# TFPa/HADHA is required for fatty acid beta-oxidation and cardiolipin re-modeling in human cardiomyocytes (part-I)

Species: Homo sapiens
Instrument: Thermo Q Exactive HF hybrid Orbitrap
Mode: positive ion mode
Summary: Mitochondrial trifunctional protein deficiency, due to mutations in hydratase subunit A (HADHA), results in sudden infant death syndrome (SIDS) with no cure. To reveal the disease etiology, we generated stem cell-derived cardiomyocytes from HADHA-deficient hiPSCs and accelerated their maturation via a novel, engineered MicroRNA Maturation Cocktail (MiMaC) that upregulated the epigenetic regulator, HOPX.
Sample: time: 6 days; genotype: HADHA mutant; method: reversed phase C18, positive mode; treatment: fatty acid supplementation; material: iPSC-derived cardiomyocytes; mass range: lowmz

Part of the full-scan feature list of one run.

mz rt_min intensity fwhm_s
990.733 10.60 2.4e5 8
304.210 10.61 3.3e5 4
149.016 10.61 2.5e5 7
214.102 10.62 1.1e6 6
214.105 10.62 4.1e5 19
216.094 10.62 8.1e5 105
214.070 10.62 2.7e5 4
214.953 10.64 2.2e5 3
983.803 10.64 8.1e5 5
279.177 10.64 3.2e5 8
989.731 10.64 2.7e5 2
1048.927 10.64 2.4e5 3
1062.939 10.64 1.9e5 3
981.860 10.65 4.7e5 3
882.794 10.65 3.5e5 3
158.154 10.65 1.9e5 6
371.315 10.65 1.6e5 5
217.970 10.67 1.9e5 4
210.312 10.67 1.7e5 1
214.148 10.67 1.6e5 3
913.760 10.67 1.9e5 3
210.084 10.67 1.8e5 3
919.772 10.67 1.7e5 3
829.725 10.68 1.3e6 4
949.747 10.68 2.0e5 4
884.803 10.68 1.7e5 3
914.817 10.69 1.7e6 4
895.851 10.69 1.2e6 4
908.861 10.69 7.5e5 5
871.715 10.69 5.6e5 4
942.840 10.69 4.9e5 3
913.699 10.69 2.9e5 2
875.791 10.69 2.7e5 2
940.832 10.71 1.7e6 4
857.745 10.71 1.4e6 4
212.699 10.71 1.2e6 5
918.846 10.71 1.0e6 6
909.866 10.71 4.0e5 5
206.189 10.71 2.8e5 3
894.848 10.72 2.1e6 5
219.447 10.72 2.0e6 5
212.692 10.72 2.0e6 4
219.203 10.72 1.8e6 5
932.861 10.72 1.6e6 6
551.503 10.72 1.3e6 4
212.943 10.72 1.2e6 5
603.534 10.72 1.1e6 5
897.731 10.72 8.2e5 3
200.074 10.72 7.6e5 25
212.950 10.72 7.5e5 4
917.828 10.72 7.1e5 5
907.849 10.72 6.5e5 6
188.055 10.72 6.4e5 249
892.827 10.72 5.0e5 5
891.814 10.72 5.0e5 4
896.853 10.72 4.3e5 4
219.454 10.72 1.2e6 5
604.538 10.72 9.9e5 3
186.063 10.72 2.4e5 4
1009.820 10.72 2.1e5 5
236.716 10.72 1.9e5 3
279.152 10.73 5.4e5 3
158.023 10.73 2.5e5 3
219.698 10.74 6.1e5 5
304.213 10.74 5.5e5 5
949.887 10.75 1.2e6 6
668.634 10.75 6.8e5 4
919.845 10.75 5.9e5 3
194.117 10.75 2.6e5 10
869.703 10.75 2.3e5 2
225.700 10.76 1.8e6 6
225.951 10.76 1.1e6 6
225.707 10.76 1.1e6 6
225.958 10.76 7.0e5 6
943.844 10.77 4.5e5 3
884.766 10.77 4.2e5 6
959.883 10.77 6.1e5 6
975.760 10.77 3.4e5 2
944.859 10.78 6.3e5 4
1030.878 10.78 5.5e5 5
939.715 10.78 3.0e5 5
205.080 10.78 1.6e5 3
910.824 10.79 9.3e5 4
884.806 10.79 8.7e5 3
923.746 10.79 7.2e5 5
724.718 10.79 4.7e5 4
350.254 10.79 2.5e5 5
958.879 10.80 1.1e6 6
858.791 10.80 5.2e5 4
967.851 10.80 2.4e5 4
966.734 10.80 3.9e5 5
983.804 10.80 3.9e5 5
965.731 10.80 3.8e5 4
957.788 10.80 2.7e5 4
832.775 10.81 3.0e5 4
142.996 10.82 1.7e5 4
214.101 10.83 1.0e6 8
130.164 10.83 3.6e5 4
991.747 10.84 2.1e5 14
579.292 10.84 1.7e5 3
279.141 10.85 4.0e5 18
214.147 10.85 2.0e5 4
214.100 10.85 8.5e5 7
721.669 10.85 3.1e5 2
992.863 10.85 2.2e5 6
199.180 10.85 1.7e5 4
720.666 10.86 3.9e5 5
214.070 10.86 2.3e5 2
750.558 10.86 2.1e5 3
1012.926 10.87 1.5e6 5
949.761 10.87 5.3e5 6
232.204 10.87 4.7e5 5
970.877 10.87 3.0e5 4
232.211 10.87 2.7e5 4
992.749 10.87 2.0e5 9
213.231 10.88 2.1e5 5
214.031 10.88 1.7e5 5
214.952 10.88 2.1e5 5
198.177 10.89 2.5e5 7
502.316 10.89 2.3e5 3
897.860 10.89 1.7e5 3
382.285 10.89 1.6e5 2
993.749 10.89 1.6e5 4
939.910 10.90 8.1e5 3
808.775 10.90 5.0e5 5
1010.910 10.90 4.4e5 3
868.826 10.90 4.1e5 4
975.777 10.90 4.1e5 7
214.109 10.90 3.6e5 11
232.455 10.90 2.7e5 5
1024.926 10.90 1.8e6 6
874.788 10.90 1.6e6 5
1038.942 10.90 1.1e6 5
983.877 10.90 6.8e5 6
984.895 10.90 5.3e5 5
917.835 10.90 4.8e5 6
953.926 10.90 4.8e5 3
838.785 10.90 4.0e5 4
936.797 10.90 3.8e5 5
304.210 10.90 3.3e5 2
238.708 10.90 3.1e5 5
415.212 10.90 2.4e5 2
238.959 10.90 2.2e5 4
1018.766 10.90 2.0e5 5
238.715 10.90 2.0e5 5
996.891 10.90 1.9e5 6
890.767 10.90 1.8e5 7
1017.762 10.90 1.8e5 7
238.966 10.90 1.6e5 5
864.801 10.91 1.3e6 5
891.820 10.91 9.8e5 5
834.791 10.92 1.0e6 6
860.806 10.92 8.0e5 6
976.779 10.92 2.8e5 6
130.152 10.93 2.2e5 4
890.816 10.93 1.4e6 6
869.756 10.93 2.6e5 7
210.313 10.93 2.0e5 4
214.032 10.93 1.7e5 6
217.969 10.93 1.7e5 8
839.745 10.94 3.4e5 4
892.824 10.94 3.4e5 6
895.772 10.94 3.3e5 5
918.840 10.95 1.9e5 5
985.819 10.96 1.2e6 9
167.034 10.96 6.0e5 21
865.761 10.96 3.3e5 6
916.831 10.96 6.8e5 7
973.899 10.96 5.8e5 3
135.084 10.96 5.7e5 21
910.823 10.96 4.2e5 6
986.909 10.96 4.0e5 5
436.342 10.96 3.5e5 10
325.220 10.96 2.9e5 10
1050.942 10.96 2.7e5 6
1064.957 10.96 2.2e5 5
371.315 10.96 1.8e5 9
130.164 10.97 3.1e5 13
192.074 10.97 2.0e5 9
921.787 10.97 1.7e5 10
369.351 10.98 4.6e5 5
450.358 10.98 1.7e5 6
214.101 10.98 9.0e5 8
987.913 10.98 3.3e5 4
214.148 10.98 1.8e5 5
738.733 11.00 4.2e5 5
213.191 11.00 2.5e5 9
915.777 11.01 2.2e5 9
214.064 11.01 1.8e5 5
227.206 11.01 1.8e5 8
206.894 11.01 1.6e5 5
218.920 11.02 1.8e5 4
1007.882 11.02 2.0e6 6
324.217 11.02 1.2e6 18
216.923 11.02 5.3e5 10
317.115 11.03 4.2e5 8
419.315 11.03 2.5e5 3
579.293 11.04 2.3e5 5
1011.835 11.04 1.0e6 4
414.269 11.04 6.9e5 8
